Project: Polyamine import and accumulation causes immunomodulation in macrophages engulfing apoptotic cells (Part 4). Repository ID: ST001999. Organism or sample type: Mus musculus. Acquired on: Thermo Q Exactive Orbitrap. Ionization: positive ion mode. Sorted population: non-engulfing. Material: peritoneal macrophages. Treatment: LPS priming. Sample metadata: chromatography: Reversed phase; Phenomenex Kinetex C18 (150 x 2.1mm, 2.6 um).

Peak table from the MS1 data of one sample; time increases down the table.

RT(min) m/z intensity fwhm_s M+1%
1.36 196.039 7.6e4 42 -
1.36 639.102 6.5e4 15 -
1.36 364.039 5.9e4 21 -
1.36 660.081 5.9e4 16 -
1.36 271.916 5.8e4 2 -
1.36 119.086 5.8e4 57 -
1.36 352.045 5.6e4 8 -
1.36 346.026 5.1e4 2 -
1.36 141.055 5.0e4 14 -
1.36 178.086 4.9e4 8 -
1.36 209.153 3.9e4 5 -
1.37 116.002 3.7e5 44 -
1.37 172.097 3.1e5 69 -
1.37 93.055 1.7e5 50 -
1.37 148.018 1.2e5 37 -
1.37 122.019 1.1e5 31 -
1.37 354.011 9.5e4 28 -
1.37 108.537 9.1e4 17 -
1.37 191.971 6.6e4 51 -
1.37 166.991 6.4e4 40 -
1.37 158.972 6.1e4 16 -
1.37 114.964 6.0e4 12 -
1.37 159.076 5.9e4 34 -
1.37 137.082 5.4e4 6 -
1.37 136.087 5.3e4 9 -
1.37 211.131 4.9e4 4 -
1.37 147.031 4.5e4 4 -
1.37 339.010 4.4e4 4 -
1.37 447.971 3.5e4 5 -
1.37 132.066 5.5e5 73 -
1.37 143.040 2.0e5 40 -
1.37 192.979 6.8e4 26 -
1.37 173.117 5.8e4 33 -
1.37 196.016 5.7e4 13 -
1.37 159.102 5.0e4 23 -
1.37 112.062 4.2e4 3 -
1.38 150.014 1.5e5 47 -
1.38 378.040 1.4e5 38 -
1.38 255.944 6.0e4 26 -
1.38 157.974 5.8e4 21 -
1.38 434.990 5.1e4 10 -
1.38 147.990 4.2e4 11 -
1.38 173.081 3.6e4 2 -
1.38 110.522 2.5e5 6 -
1.38 129.979 1.2e5 47 -
1.38 114.066 9.5e4 60 -
1.38 82.023 7.6e4 41 -
1.38 358.995 6.3e4 34 -
1.38 332.048 5.5e4 11 -
1.38 196.993 5.4e4 12 -
1.39 81.521 9.3e5 17 -
1.39 186.539 2.2e5 23 -
1.39 174.012 1.3e5 13 -
1.39 119.037 6.7e4 37 -
1.39 353.043 4.8e4 3 -
1.40 82.538 2.2e5 47 -
1.40 166.026 2.1e5 12 -
1.41 88.024 8.5e5 46 -
1.41 241.216 5.5e4 39 -
1.42 180.990 1.8e5 26 -
1.42 104.035 9.3e4 60 -
1.42 109.516 4.4e4 3 -
1.42 135.970 4.1e4 2 -
1.43 91.028 3.8e5 47 -
1.43 99.014 1.7e5 8 -
1.43 102.533 1.4e5 45 -
1.43 170.985 1.1e5 23 -
1.43 95.524 9.9e4 14 -
1.43 155.990 4.8e4 4 -
1.43 119.014 4.3e4 5 -
1.43 110.522 3.0e5 2 -
1.43 92.523 1.3e5 45 -
1.44 79.019 9.4e5 46 -
1.44 68.994 6.2e4 3 -
1.44 100.051 1.7e5 71 -
1.44 114.967 5.1e4 8 -
1.44 153.077 5.0e4 12 -
1.44 139.050 5.0e4 3 -
1.44 339.010 4.6e4 4 -
1.44 112.062 4.4e4 4 -
1.44 212.011 4.3e4 7 -
1.44 293.119 4.2e4 3 -
1.44 176.953 4.1e4 4 -
1.44 201.972 3.6e4 3 -
1.45 166.086 2.1e5 10 -
1.45 120.081 1.5e5 24 -
1.45 200.995 7.5e4 29 -
1.45 164.070 6.8e4 29 -
1.45 139.963 6.3e4 33 -
1.45 224.011 5.5e4 15 -
1.45 198.010 4.9e4 2 -
1.45 170.117 4.7e4 12 -
1.45 104.046 4.6e4 15 -
1.45 136.087 3.8e4 3 -
1.45 123.067 3.6e4 2 -
1.45 70.013 3.5e5 46 -
1.45 115.050 1.7e5 56 -
1.45 73.066 6.8e4 50 -
1.45 303.921 4.5e4 4 -
1.45 141.054 4.3e4 4 -
1.45 154.097 4.0e4 3 -
1.45 142.061 4.0e4 3 -
1.45 142.991 3.7e4 2 -
1.46 147.031 4.6e4 3 -
1.47 271.916 4.2e4 3 -
1.47 110.522 2.8e5 2 -
1.47 224.987 4.6e4 3 -
1.48 94.546 4.1e4 2 -
1.48 76.042 4.6e4 3 -
1.48 139.098 4.4e4 5 -
1.49 81.521 9.5e5 2 -
1.49 102.536 8.0e5 57 -
1.49 94.046 3.5e5 56 -
1.49 158.981 4.7e4 2 -
1.49 187.096 4.3e4 4 -
1.49 163.965 4.2e4 3 -
1.49 104.054 3.6e4 2 -
1.50 123.117 5.9e4 57 -
1.50 91.524 5.2e4 12 -
1.52 271.226 4.3e4 5 -
1.52 202.143 3.9e4 8 -
1.52 81.521 8.4e5 3 -
1.52 100.040 2.4e5 75 -
1.52 209.153 4.9e4 14 -
1.52 156.077 4.8e4 3 -
1.52 89.080 3.7e4 7 -
1.53 208.190 3.7e5 49 -
1.53 121.101 4.3e4 16 -
1.53 81.045 4.2e4 2 -
1.53 141.051 4.1e4 3 -
1.53 128.118 4.0e4 3 -
1.53 139.098 3.6e4 2 -
1.53 110.522 2.7e5 3 -
1.53 99.014 1.6e5 5 -
1.53 119.090 9.8e4 60 -
1.53 217.154 5.5e4 19 -
1.53 124.076 5.4e4 15 -
1.53 156.066 5.0e4 12 -
1.53 178.086 4.7e4 13 -
1.53 119.014 4.4e4 5 -
1.53 131.090 4.4e4 3 -
1.53 143.034 3.9e4 4 -
1.55 127.544 4.1e4 4 -
1.56 90.977 1.0e5 16 -
1.56 127.112 7.0e4 60 -
1.56 152.947 6.4e4 35 -
1.56 152.071 5.4e4 17 -
1.56 186.018 5.1e4 12 -
1.56 139.048 5.1e4 6 -
1.56 86.024 4.4e4 7 -
1.56 101.096 4.1e4 6 -
1.56 213.112 3.8e4 5 -
1.56 165.091 4.2e4 3 -
1.59 138.066 9.3e4 62 -
1.59 115.039 7.5e4 42 -
1.59 227.164 5.0e4 7 -
1.59 359.043 4.5e4 2 -
1.60 322.992 6.1e4 33 -
1.61 112.520 7.8e4 10 -
1.61 236.938 3.7e4 3 -
1.61 94.546 3.4e4 3 -
1.61 114.128 4.2e4 12 -
1.61 85.060 3.9e4 2 -
1.62 225.131 8.8e4 26 -
1.63 271.226 4.3e4 4 -
1.63 129.091 9.8e4 73 -
1.63 154.086 5.2e4 31 -
1.63 153.127 4.9e4 16 -
1.63 172.133 3.9e4 2 -
1.63 209.194 3.7e4 3 -
1.64 100.033 1.5e5 4 -
1.64 89.035 9.3e4 56 -
1.64 85.040 9.1e4 73 -
1.64 224.128 7.8e5 16 -
1.64 86.097 5.3e5 9 -
1.64 162.998 7.2e4 23 -
1.64 200.991 4.5e4 4 -
1.65 371.019 8.2e5 32 15
1.65 112.040 1.4e5 54 -
1.65 393.001 9.5e4 17 -
1.65 369.024 9.5e4 8 -
1.65 158.972 9.0e4 9 -
1.65 370.023 8.6e4 31 -
1.65 157.122 8.5e4 59 -
1.65 341.002 6.5e4 35 -
1.65 190.993 6.0e4 7 -
1.65 129.055 5.5e4 5 -
1.65 158.154 5.0e4 31 -
1.65 211.169 4.9e4 14 -
1.65 197.117 4.9e4 19 -
1.65 224.988 4.7e4 3 -
1.65 139.982 2.6e5 22 -
1.65 140.962 1.1e5 12 -
1.65 388.046 8.5e4 17 -
1.65 85.051 6.4e4 18 -
1.65 170.081 4.7e4 3 -
1.65 139.049 4.5e4 1 -
1.65 130.123 4.1e4 9 -
1.66 161.969 2.5e5 8 -
1.66 124.039 1.6e5 71 -
1.66 163.965 1.1e5 9 -
1.66 227.164 3.6e4 2 -
1.67 125.071 5.4e5 26 10
1.67 186.956 5.3e5 47 -
1.67 108.518 2.5e5 8 -
1.67 180.138 1.8e5 2 -
1.67 135.970 1.3e5 8 -
1.67 126.066 1.3e5 31 -
1.67 100.014 9.7e4 8 -
1.67 194.979 7.9e4 5 -
1.67 163.098 7.5e4 6 -
1.67 227.200 7.1e4 59 -
1.67 145.086 5.4e4 31 -
1.67 118.968 4.8e4 6 -
1.67 102.038 4.7e4 6 -
1.67 142.050 4.5e4 11 -
1.67 201.972 3.8e4 4 -
1.67 133.975 3.0e5 8 -
1.67 210.112 1.3e5 2 -
1.67 116.972 1.2e5 8 -
1.67 175.012 1.1e5 7 -
1.67 109.516 9.8e4 8 -
1.67 101.509 7.2e4 7 -
1.67 238.144 6.1e4 3 -
1.67 139.098 5.1e4 6 -
1.67 188.128 4.6e4 12 -
1.68 156.138 3.4e5 2 -
1.68 108.081 6.8e4 4 -
1.68 100.510 6.3e5 8 -
1.68 247.166 4.5e5 2 -
1.68 222.112 2.3e5 8 -
1.68 196.154 1.1e5 2 -
1.68 113.035 5.9e4 14 -
1.69 208.133 5.3e5 2 -
1.69 165.113 2.2e5 2 -
1.69 99.014 6.8e4 2 -
1.69 709.790 3.4e5 1 -
1.69 828.423 2.7e5 1 -
1.69 166.097 2.4e5 11 -
1.69 230.139 1.7e5 2 -
1.69 152.082 1.3e5 76 -
1.69 102.075 4.4e4 6 -
1.70 195.122 1.3e6 1 -
1.70 81.521 7.2e5 9 -
1.70 240.180 6.9e5 1 -
1.70 709.934 3.7e5 1 -
1.70 235.000 3.2e5 4 -
1.70 75.045 3.2e5 8 -
1.70 217.104 2.1e5 1 -
1.70 236.128 1.9e5 2 -
1.70 252.972 1.8e5 4 -
1.70 143.959 1.8e5 16 -
1.70 122.097 1.6e5 4 -
1.70 232.980 9.5e4 2 -
1.70 138.103 7.1e4 5 -
1.70 236.956 6.7e4 5 -
1.70 119.957 6.2e4 5 -
1.70 254.968 6.2e4 3 -
1.70 118.123 6.0e4 27 -
1.70 134.071 5.3e4 4 -
1.70 239.148 1.4e6 1 -
1.70 115.964 1.2e6 9 -
1.70 199.987 1.1e6 53 -
1.70 256.175 6.7e5 2 -
1.70 284.206 6.5e5 2 -
1.70 130.086 5.9e5 75 -
1.70 117.960 4.7e5 9 -
1.70 200.972 4.4e5 59 -
1.70 174.957 4.0e5 15 -
1.70 140.996 3.7e5 13 -
1.70 123.092 3.6e5 3 -
1.70 98.014 3.3e5 18 -
1.70 180.159 2.5e5 58 -
1.70 276.026 2.5e5 5 -
1.70 142.086 2.0e5 65 -
1.70 227.982 1.9e5 14 -
1.70 144.102 1.6e5 69 -
1.70 234.169 1.5e5 73 -
1.70 97.040 1.3e5 75 -
1.70 340.464 1.2e5 1 -
1.70 139.086 1.1e5 18 -
1.70 125.972 9.0e4 6 -
1.70 162.102 9.0e4 2 -
1.70 216.123 7.6e4 63 -
1.70 125.108 7.4e4 2 -
1.70 253.010 7.3e4 33 -
1.70 126.077 6.5e4 3 -
1.71 153.139 1.3e6 2 9
1.71 184.122 2.2e5 1 -
1.72 300.201 9.9e5 2 -
1.72 205.097 5.7e5 1 -
1.72 283.174 3.4e5 1 -
1.72 144.138 2.6e5 2 -
1.72 188.070 2.5e5 1 -
1.72 222.148 1.1e5 2 -
1.72 328.232 2.5e5 1 -
1.72 136.112 1.6e5 3 -
1.73 344.227 1.4e6 1 -
1.73 150.128 3.2e5 3 -
1.73 122.071 1.8e5 72 -
1.73 142.991 1.6e5 14 -
1.73 137.107 1.0e5 3 -
1.73 130.065 9.3e4 3 -
1.73 187.096 8.5e4 2 -
1.73 145.954 8.1e4 8 -
1.73 141.102 8.0e4 7 -
1.73 178.949 7.7e4 14 -
1.73 172.985 7.0e4 8 -
1.73 109.065 6.3e4 22 -
1.73 648.509 9.3e5 2 85
1.73 778.009 9.2e5 1 -
1.73 648.342 8.3e5 1 104
1.73 388.253 8.2e5 1 -
1.73 778.209 7.4e5 1 -
1.73 135.102 7.2e5 2 -
1.73 158.096 6.0e5 2 -
1.73 778.409 5.7e5 1 -
1.73 777.809 5.6e5 1 24
1.73 648.176 3.9e5 1 -
1.73 972.262 3.7e5 1 -
1.73 174.112 3.4e5 67 -
1.73 126.972 2.8e5 14 -
1.73 777.609 2.6e5 1 -
1.73 216.138 2.6e5 1 -
1.73 248.185 2.0e5 2 -
1.73 167.107 1.9e5 8 -
1.73 154.967 1.6e5 55 -
1.73 143.107 1.4e5 10 -
1.73 99.081 9.6e4 11 -
1.73 197.992 7.8e4 13 -
1.73 276.180 6.5e4 2 -
1.73 152.128 6.3e4 2 -
1.74 432.279 4.7e5 1 -
1.74 227.175 3.9e5 2 -
1.74 476.306 3.3e5 1 -
1.74 160.133 2.7e5 1 -
1.74 156.102 2.5e5 3 -
1.74 268.175 1.1e5 1 -
1.74 223.117 1.0e5 2 -
1.74 240.144 9.8e4 1 -
1.74 124.076 8.6e4 3 -
1.74 112.520 4.1e5 5 -
1.74 178.112 2.8e5 2 -
1.75 80.949 1.6e5 4 -
1.75 141.091 2.5e5 23 -
1.75 115.076 2.4e5 69 -
1.75 176.952 1.8e5 13 -
1.75 129.102 9.9e4 2 -
1.76 158.118 6.0e5 2 -
1.76 125.530 2.6e5 9 -
1.76 203.175 1.4e5 1 -
1.76 125.060 1.2e5 9 -
1.76 218.138 1.1e5 3 -
1.76 108.056 8.8e4 72 -
1.77 233.186 1.4e6 2 11
1.77 210.110 9.0e5 2 -
1.77 123.081 8.5e5 3 -
1.77 142.123 5.1e5 2 -
1.77 215.978 5.0e5 3 -
1.77 246.170 3.3e5 2 -
1.77 183.102 3.2e5 3 -
1.77 217.143 3.2e5 3 -
1.77 238.201 2.7e5 2 -
1.77 181.122 2.6e5 3 -
1.77 239.125 2.6e5 2 -
1.77 262.201 2.4e5 3 -
1.77 124.112 2.3e5 2 -
1.77 215.125 2.3e5 2 -
1.77 193.143 2.2e5 2 -
1.77 199.132 1.8e5 4 -
1.77 97.065 1.7e5 7 -
1.77 111.016 1.7e5 8 -
1.77 112.024 1.1e5 8 -
1.77 95.086 9.6e4 6 -
1.77 141.983 9.4e5 13 -
1.77 212.164 2.9e5 4 -
1.77 153.091 2.8e5 9 -
1.77 385.219 2.5e5 2 -
1.77 274.201 2.4e5 3 -
1.77 211.133 1.7e5 10 -
1.77 176.143 1.4e5 5 -
1.77 118.032 9.0e4 8 -
1.78 363.237 5.0e5 3 22
1.78 149.023 1.4e5 4 -
1.78 408.295 1.2e5 2 -
1.78 184.485 9.2e4 7 -
1.78 165.091 8.7e4 9 -
1.78 186.981 1.3e6 14 -
1.78 165.983 3.5e5 11 -
1.78 110.522 2.8e5 12 -
1.78 160.983 2.3e5 10 -
1.78 380.263 2.3e5 2 -
1.78 149.117 1.3e5 2 -
1.78 232.154 1.2e5 6 -
1.78 244.154 8.7e4 5 -
1.78 234.040 8.6e4 2 -
1.78 150.996 7.8e4 6 -
1.79 102.092 8.3e5 10 -
1.79 112.520 6.1e5 3 -
1.79 153.993 6.1e5 8 -
